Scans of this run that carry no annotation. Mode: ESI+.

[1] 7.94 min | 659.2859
117.113 10
120.048 11
123.119 11
130.158 10
138.056 14
169.077 12
184.070 14
291.231 9
351.245 8
387.771 9
405.202 10
503.508 8
581.244 14
659.288 100

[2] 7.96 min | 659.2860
95.085 11
138.058 10
184.074 31
204.083 11
256.139 12
263.116 11
274.101 10
286.310 11
301.144 15
305.139 10
345.204 13
349.223 12
365.277 12
659.284 100

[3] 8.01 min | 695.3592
107.101 7
184.072 100
185.075 20
186.074 30
283.253 7
290.275 6
325.272 8
337.270 15
564.152 7
582.252 8
629.340 7
637.301 12
638.310 11
659.283 8

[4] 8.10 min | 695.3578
95.087 7
133.043 5
165.114 6
184.072 100
185.076 24
186.077 32
187.078 6
268.991 6
286.308 11
290.174 7
581.245 9
637.305 18
638.303 6
659.288 6

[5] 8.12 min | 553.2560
113.057 7
119.084 8
133.087 8
181.090 8
203.109 9
241.124 8
270.283 13
286.310 8
321.229 10
337.200 14
355.065 7
385.161 11
397.156 8
553.254 100

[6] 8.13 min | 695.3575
119.090 5
166.099 7
184.073 100
185.077 17
186.078 21
339.236 5
419.268 5
549.545 5
581.238 12
637.298 12
637.425 6
638.311 12
659.301 6
692.562 6

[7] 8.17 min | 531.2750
107.091 5
116.064 5
117.066 6
119.086 100
120.088 17
129.052 7
133.064 19
135.079 13
145.106 5
207.104 6
263.126 25
286.308 6
373.263 5
474.793 5

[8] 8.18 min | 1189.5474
119.084 5
159.091 6
184.072 6
489.210 5
531.268 7
532.271 9
533.280 7
553.255 100
553.349 4
554.261 22
555.261 13
569.221 6
659.297 4
711.523 5

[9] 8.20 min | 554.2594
123.049 12
132.100 11
223.071 11
258.282 15
266.289 10
277.138 10
286.296 12
301.139 13
337.207 10
340.222 11
355.219 10
356.243 12
363.062 10
554.258 100

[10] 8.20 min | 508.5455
133.107 6
135.119 4
167.028 4
241.105 4
256.270 4
279.260 5
284.291 4
295.238 5
336.390 6
342.146 5
418.353 4
494.746 7
506.233 5
508.546 100

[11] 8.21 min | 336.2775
107.052 10
113.096 9
125.088 10
157.069 10
161.131 9
184.071 100
184.113 10
223.134 8
257.251 10
260.934 9
313.206 12
317.220 10
331.213 11
332.225 11

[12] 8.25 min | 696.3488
123.119 8
131.088 9
184.072 50
185.074 35
263.234 11
337.272 52
364.261 8
581.240 37
637.308 37
638.311 22
656.508 8
659.288 100
660.277 9
660.441 9

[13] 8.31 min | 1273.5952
205.083 11
215.139 11
264.103 10
281.093 9
581.262 16
637.303 100
638.303 47
639.248 11
639.318 21
643.522 9
655.372 13
657.246 10
957.097 10
1005.895 11

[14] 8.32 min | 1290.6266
372.302 8
560.400 8
625.536 12
637.304 100
638.314 20
639.296 15
654.328 22
654.395 12
655.329 22
659.283 40
664.031 9
758.572 8
759.606 9
760.578 9

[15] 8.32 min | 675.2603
137.130 13
167.033 12
184.072 100
242.153 11
286.313 16
313.268 18
337.269 12
525.176 16
536.517 12
581.245 95
582.246 23
637.306 53
638.306 13
675.256 13

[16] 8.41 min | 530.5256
104.066 14
107.083 12
119.086 100
120.086 13
133.066 24
135.082 24
156.095 14
181.098 14
337.229 12
340.134 16
349.301 12
367.134 13
474.290 14
486.108 14

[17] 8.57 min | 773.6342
184.072 100
185.077 12
274.088 6
292.103 6
361.270 8
366.138 6
629.549 8
630.549 6
633.530 7
769.596 5
770.528 5
770.605 29
771.608 14
773.629 8

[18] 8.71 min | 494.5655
120.086 10
133.105 9
157.085 8
183.113 11
184.073 23
242.285 9
258.277 14
269.305 8
323.125 10
362.260 11
405.179 9
459.477 11
478.535 7
494.568 100

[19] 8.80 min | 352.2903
124.998 5
184.073 100
185.076 11
256.260 6
264.268 55
265.270 22
266.268 4

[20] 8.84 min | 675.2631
97.104 7
115.076 6
166.095 9
184.072 100
185.076 7
186.073 5
313.269 16
314.276 6
361.312 5
405.223 7
408.139 10
421.428 6
536.519 6
675.263 17

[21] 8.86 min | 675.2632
126.055 7
169.131 8
184.073 100
236.220 7
242.113 8
313.282 16
314.280 9
337.272 7
407.141 8
493.067 8
535.590 8
568.306 8
673.348 7
675.266 44

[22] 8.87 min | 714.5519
184.073 100
204.092 5
347.217 4
347.247 5
502.488 5
573.517 4
575.537 6
577.512 5
653.279 4
675.263 26
676.260 7
694.274 5
703.571 9
714.545 13

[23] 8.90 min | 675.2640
133.087 11
184.072 100
185.082 12
244.261 8
257.249 8
265.271 8
283.257 9
313.272 24
313.327 7
314.271 8
407.133 9
542.152 9
655.378 8
675.267 8

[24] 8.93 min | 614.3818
138.054 61
139.060 25
144.072 21
168.064 75
186.077 57
204.085 100
264.266 53
265.274 32
313.270 31
366.143 38
373.096 18
502.494 37
520.505 42
521.518 22

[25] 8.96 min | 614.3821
126.058 17
138.055 100
139.059 18
144.065 21
168.064 97
169.069 13
186.074 52
204.086 84
264.267 36
366.141 41
502.496 19
503.492 18
520.511 42
521.512 15

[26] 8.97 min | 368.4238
95.089 11
116.104 11
123.116 13
137.156 9
139.038 10
147.113 12
173.078 12
184.069 20
222.226 10
257.136 9
264.268 10
323.339 9
324.320 16
368.423 100

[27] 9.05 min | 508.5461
121.105 2
135.101 3
176.099 2
184.077 2
242.297 2
256.263 6
256.305 2
262.240 2
270.312 4
284.289 6
285.302 2
350.287 2
454.233 2
508.546 100

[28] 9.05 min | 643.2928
109.104 6
125.132 7
127.072 8
133.059 7
134.072 7
175.103 10
221.134 6
253.104 7
271.192 7
281.120 9
313.189 9
356.062 9
584.422 7
643.291 100

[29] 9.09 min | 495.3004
132.100 15
177.055 17
184.069 12
209.080 13
240.298 15
254.285 13
258.282 15
268.297 13
273.299 12
325.179 16
359.183 15
363.211 15
373.081 13
495.300 100

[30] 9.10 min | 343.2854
109.102 4
124.999 13
134.063 4
184.072 100
185.077 5
186.081 4
189.093 4
236.238 4
240.230 4
256.260 12
256.292 7
264.267 48
265.272 9
282.150 5

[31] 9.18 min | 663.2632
133.087 10
184.072 100
184.106 12
239.134 12
277.141 12
299.262 22
366.133 10
417.487 10
523.473 16
565.253 11
621.154 14
621.310 45
622.315 20
661.540 30

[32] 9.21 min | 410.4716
142.124 10
147.116 10
151.110 12
184.072 33
185.074 11
209.053 10
213.163 8
214.249 8
240.020 10
264.270 15
270.315 10
275.277 10
345.238 8
410.469 100

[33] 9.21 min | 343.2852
109.100 6
111.115 4
124.972 3
124.998 11
184.072 100
185.077 6
186.074 5
222.218 5
227.100 4
256.257 7
264.266 51
265.269 13
324.276 3
341.407 4

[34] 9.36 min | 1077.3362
399.326 9
445.371 10
459.340 13
660.277 9
703.568 21
704.582 12
705.572 13
710.834 9
722.627 11
725.559 100
726.559 35
727.563 27
728.554 13
770.600 11

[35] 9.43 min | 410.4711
128.076 3
135.115 3
155.031 4
158.152 3
158.185 3
159.114 3
184.075 8
189.011 2
239.242 2
242.282 3
264.266 10
293.298 3
401.968 3
410.469 100

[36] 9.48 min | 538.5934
213.117 13
271.314 13
282.316 19
283.086 17
284.282 12
284.355 15
286.313 10
424.351 13
520.586 18
521.604 13
536.526 11
536.577 22
536.703 11
538.588 100

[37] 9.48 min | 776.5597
146.982 8
184.073 100
185.077 7
186.074 6
355.275 8
361.274 10
385.273 42
386.274 13
386.309 6
387.284 7
389.307 6
390.273 10
633.519 5
732.507 5

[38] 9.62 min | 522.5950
175.151 7
178.091 8
217.202 8
250.958 8
254.292 8
270.315 8
286.309 14
293.240 10
327.290 7
353.128 10
507.561 8
520.524 13
520.571 22
522.596 100

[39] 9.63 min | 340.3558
88.078 4
111.115 4
114.091 6
116.108 4
122.938 4
124.998 7
130.123 6
166.059 4
184.071 21
262.037 4
264.265 20
298.155 4
338.338 10
340.357 100

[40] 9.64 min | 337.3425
83.088 55
95.091 57
96.080 70
97.104 65
99.043 81
107.085 55
128.107 54
134.095 54
140.105 62
156.136 67
174.100 65
197.106 53
270.313 77
296.151 100

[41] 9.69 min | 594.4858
104.107 100
105.113 9
124.997 17
165.092 8
184.073 18
190.127 9
293.203 9
301.063 8
313.268 14
377.217 8
479.392 9
515.385 10
574.484 8
592.470 19

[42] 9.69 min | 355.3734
116.111 12
124.998 42
140.067 10
166.067 11
183.121 11
184.072 100
185.075 42
222.217 11
264.265 29
265.269 38
266.272 13
284.294 100
285.296 34
355.376 76

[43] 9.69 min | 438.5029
123.122 8
134.093 8
149.135 7
165.059 10
171.117 8
198.207 8
237.192 9
280.310 9
335.192 9
336.363 8
377.178 7
377.228 8
391.248 8
438.503 100

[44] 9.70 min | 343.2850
124.999 7
149.135 8
155.073 7
163.151 7
184.073 100
185.077 19
186.073 6
240.234 11
253.193 6
264.267 65
265.267 6
325.304 7
341.259 7
341.359 14

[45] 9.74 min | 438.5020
107.089 3
109.106 3
121.101 3
137.093 3
153.089 4
205.194 4
214.250 4
242.280 7
247.068 3
312.325 4
315.159 3
344.105 4
436.488 4
438.501 100

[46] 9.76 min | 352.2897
124.999 12
184.072 100
185.075 4
256.261 6
257.265 4
264.267 68
265.270 12
266.274 3
284.293 5

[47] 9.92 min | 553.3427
165.107 22
274.181 20
491.441 20
492.546 34
497.279 100
498.282 47
502.698 26
509.557 32
510.549 21
517.464 21
548.545 22
550.626 66
551.420 27
551.621 24

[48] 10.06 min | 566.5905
133.089 13
135.115 15
254.284 19
261.149 15
270.320 14
282.313 42
284.297 19
336.237 14
349.417 15
520.579 100
520.661 15
521.586 47
564.629 19
566.590 20

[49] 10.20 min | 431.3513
95.087 21
149.096 22
151.077 27
165.090 65
167.070 100
175.111 23
177.089 40
179.104 18
181.084 21
189.089 18
191.103 16
203.143 21
207.102 22
431.348 18

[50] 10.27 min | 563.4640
152.111 15
281.210 22
282.318 27
313.144 15
357.230 15
390.418 15
503.448 34
506.563 25
516.435 15
519.446 19
520.582 49
548.573 22
561.412 17
563.464 100

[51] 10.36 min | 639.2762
147.115 17
189.161 8
213.162 18
215.141 27
223.050 32
271.204 24
272.205 7
279.112 100
280.116 14
335.176 39
336.180 7
338.994 7
395.054 12
639.272 12

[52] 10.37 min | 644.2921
159.079 21
166.097 46
213.167 21
215.142 26
223.051 38
271.202 31
279.115 100
280.115 80
335.179 28
337.183 22
641.268 32
642.277 23
642.573 27
644.293 78

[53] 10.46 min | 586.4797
111.096 14
132.061 11
166.169 12
264.268 13
267.159 15
282.284 11
283.113 12
286.312 11
346.177 11
403.388 12
460.453 11
469.446 13
543.551 11
586.480 100

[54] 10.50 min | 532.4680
125.041 10
127.153 13
139.151 17
177.111 13
189.092 11
225.178 12
262.249 31
266.246 10
477.243 10
484.444 10
529.369 13
530.421 12
530.535 21
532.470 100

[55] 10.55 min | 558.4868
123.120 11
185.161 10
201.174 14
237.119 11
262.263 11
282.322 11
299.235 11
333.234 11
352.348 10
384.215 10
514.480 12
555.481 14
555.543 14
558.489 100

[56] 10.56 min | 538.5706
250.253 19
254.287 12
256.261 7
262.253 51
263.254 13
264.265 10
268.298 8
282.318 19
286.311 10
492.551 46
493.549 22
494.554 10
520.572 12
536.612 100

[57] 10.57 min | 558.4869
109.101 11
139.107 9
270.282 9
275.120 11
286.310 12
298.304 9
312.294 11
319.236 10
419.343 9
513.456 16
516.443 11
525.340 9
556.567 23
558.489 100

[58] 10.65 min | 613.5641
124.087 13
130.168 16
146.985 15
167.100 18
174.145 13
235.100 17
268.299 20
433.173 14
480.530 14
482.295 14
555.369 14
555.410 15
610.367 13
613.566 100

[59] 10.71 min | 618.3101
250.249 19
262.255 17
264.268 18
315.054 15
317.052 26
333.065 42
335.069 17
336.322 17
521.223 100
522.224 72
523.217 69
524.230 34
615.574 16
616.564 62

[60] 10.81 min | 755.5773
119.083 6
123.079 6
184.072 100
185.074 7
313.269 6
337.270 12
361.274 21
362.276 10
363.280 8
387.287 8
389.303 14
391.316 6
613.551 8
614.560 7

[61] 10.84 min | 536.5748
96.078 7
127.148 10
254.283 12
264.267 14
268.284 8
284.293 8
350.365 10
492.546 9
492.656 8
518.530 8
520.537 10
521.506 12
533.815 8
536.575 100

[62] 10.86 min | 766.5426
120.969 9
147.004 8
164.006 14
184.072 100
185.076 16
225.256 10
245.234 8
257.225 8
291.275 9
369.350 9
626.491 9
628.528 11
650.617 9
766.540 13

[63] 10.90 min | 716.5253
184.072 100
186.106 11
195.143 11
263.240 16
337.271 15
339.286 26
393.220 12
470.376 12
575.505 54
576.507 19
577.517 48
578.521 16
655.464 10
714.517 12

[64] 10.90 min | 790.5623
184.073 100
185.075 11
186.074 5
604.531 6
605.548 23
606.556 5
651.543 4
786.680 4
787.608 4
787.654 4
787.698 5
788.593 4
788.611 6
788.716 4

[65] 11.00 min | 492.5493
111.119 20
112.119 15
124.087 12
235.158 12
238.940 13
242.252 19
242.280 22
256.264 14
275.215 13
284.322 12
296.326 12
317.259 14
490.535 72
492.547 100

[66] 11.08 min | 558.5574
116.070 12
125.139 13
150.103 15
202.017 13
237.109 12
271.283 16
275.264 13
287.306 13
385.317 16
466.533 13
555.427 23
555.562 20
556.004 12
558.558 100

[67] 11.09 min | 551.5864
268.300 36
270.275 55
271.277 23
283.265 25
286.311 19
296.329 27
298.302 22
311.294 81
449.327 23
492.547 100
493.554 60
494.553 20
548.540 19
548.586 28

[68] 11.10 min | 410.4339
112.113 12
147.074 11
151.108 10
158.153 22
167.105 10
170.159 11
237.112 13
242.282 10
245.156 10
252.258 10
258.272 10
274.157 12
282.320 10
410.431 100

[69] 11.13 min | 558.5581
97.108 13
148.985 12
183.062 12
216.923 12
259.280 12
289.284 13
293.216 12
311.294 18
312.296 15
513.471 20
516.414 13
542.517 16
556.501 13
558.559 100

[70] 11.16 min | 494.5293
112.119 7
150.130 7
154.091 8
187.042 12
221.145 8
254.292 8
268.299 16
272.292 13
282.351 8
287.316 8
450.516 7
492.298 8
492.551 49
494.528 100

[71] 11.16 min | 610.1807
147.069 25
167.055 18
221.079 47
239.095 37
282.317 17
285.002 24
299.059 33
300.065 22
355.070 100
356.067 47
357.067 18
371.091 24
415.038 17
418.994 19

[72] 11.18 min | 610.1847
147.064 16
167.053 14
187.111 11
221.081 26
239.095 22
281.047 21
282.318 14
285.011 16
299.062 35
355.070 100
356.067 45
418.997 24
419.997 12
489.059 13

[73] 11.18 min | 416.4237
122.102 10
123.084 11
133.105 10
213.152 15
236.070 12
278.078 10
291.126 15
301.149 10
371.256 10
373.272 12
376.313 10
382.260 12
394.076 10
416.426 100

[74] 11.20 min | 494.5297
154.163 7
173.207 8
194.148 8
211.089 7
242.245 8
242.283 7
254.284 7
268.295 11
282.315 10
286.310 9
359.127 7
492.481 11
492.553 61
494.530 100

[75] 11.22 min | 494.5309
111.031 7
111.084 7
162.999 9
242.288 6
254.286 8
256.268 8
268.303 12
282.314 11
312.320 7
331.345 7
422.478 6
447.287 8
492.550 81
494.530 100

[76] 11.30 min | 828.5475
124.087 16
125.071 5
148.087 4
165.113 10
166.097 100
167.098 11
167.124 4
168.111 4
184.072 4

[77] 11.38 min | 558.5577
151.076 11
169.054 12
197.997 13
289.102 13
311.177 13
317.135 12
337.211 18
419.264 12
447.379 13
459.221 12
466.380 14
514.433 13
555.625 15
558.559 100

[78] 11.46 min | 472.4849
111.041 7
125.001 9
137.099 8
152.040 7
213.009 8
227.250 7
244.288 8
288.003 8
320.218 8
337.173 7
358.278 8
469.311 19
469.552 11
472.485 100

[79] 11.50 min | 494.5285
95.087 3
128.103 3
178.069 3
242.243 5
242.281 3
254.280 9
270.273 6
272.288 4
286.254 5
392.392 5
450.498 4
492.237 3
492.550 69
494.528 100

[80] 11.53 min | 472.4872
109.106 6
113.102 7
116.077 9
148.980 7
163.146 5
195.135 7
245.150 8
246.269 6
282.308 8
321.244 6
428.234 6
454.327 6
470.528 11
472.488 100

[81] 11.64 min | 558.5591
125.097 9
132.991 12
151.113 11
162.049 10
163.116 10
226.951 10
287.313 11
293.166 9
515.395 10
516.520 28
517.512 9
556.481 10
556.582 11
558.557 100

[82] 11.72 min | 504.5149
97.108 14
107.965 10
238.262 11
252.235 11
255.119 12
256.267 13
265.145 10
268.298 13
280.267 10
282.287 12
333.313 11
414.317 11
501.517 22
504.518 100

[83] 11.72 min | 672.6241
136.087 12
184.074 57
185.071 14
216.930 12
259.091 13
336.941 12
511.369 39
568.435 13
611.607 13
628.460 15
669.344 13
669.562 12
670.579 19
672.626 100

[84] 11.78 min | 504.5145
135.117 15
191.069 14
197.162 21
233.077 14
268.298 19
287.114 14
330.315 14
411.127 14
462.456 14
501.461 13
501.521 34
502.378 26
502.527 16
504.517 100

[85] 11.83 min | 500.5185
105.071 14
111.117 12
148.977 13
181.083 12
195.007 12
207.106 13
235.130 18
239.036 17
254.288 18
259.206 13
325.125 13
374.211 13
497.551 32
500.518 100

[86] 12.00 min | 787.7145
124.105 8
184.072 100
186.085 9
341.261 9
353.289 8
481.558 10
605.536 17
606.556 14
703.798 10
725.678 8
766.490 9
784.700 8
785.687 14
787.703 23

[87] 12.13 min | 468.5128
151.115 8
162.003 8
205.943 8
226.252 9
240.267 23
254.283 19
258.275 14
269.304 12
272.287 7
400.319 7
450.508 16
463.943 8
466.531 86
468.512 100

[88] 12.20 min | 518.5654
97.078 20
97.102 22
137.060 22
176.073 24
191.032 20
237.146 20
280.267 29
285.352 21
296.331 19
363.297 22
429.976 22
471.403 23
515.469 20
518.566 100

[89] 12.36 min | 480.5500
95.091 3
127.110 3
172.120 3
211.137 3
239.088 3
243.287 3
254.282 4
256.297 3
258.279 4
303.050 3
339.288 3
464.540 4
478.495 4
480.551 100

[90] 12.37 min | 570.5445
237.239 13
243.299 13
254.286 13
264.269 46
265.270 33
266.274 18
268.301 12
283.280 30
286.315 12
298.344 12
311.293 100
312.299 42
511.386 12
525.430 13

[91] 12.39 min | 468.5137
141.022 6
176.070 5
188.094 5
226.255 7
240.268 29
244.263 11
254.282 27
255.291 7
258.277 13
268.998 5
450.502 19
451.508 6
466.534 30
468.513 100

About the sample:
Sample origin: Homo sapiens
Mass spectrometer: maXis
Clinical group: cystic fibrosis
Treatment: uncultured sputum
Material: cystic fibrosis sputum
Data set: WinCF pH Experiment Dec 2015
Repository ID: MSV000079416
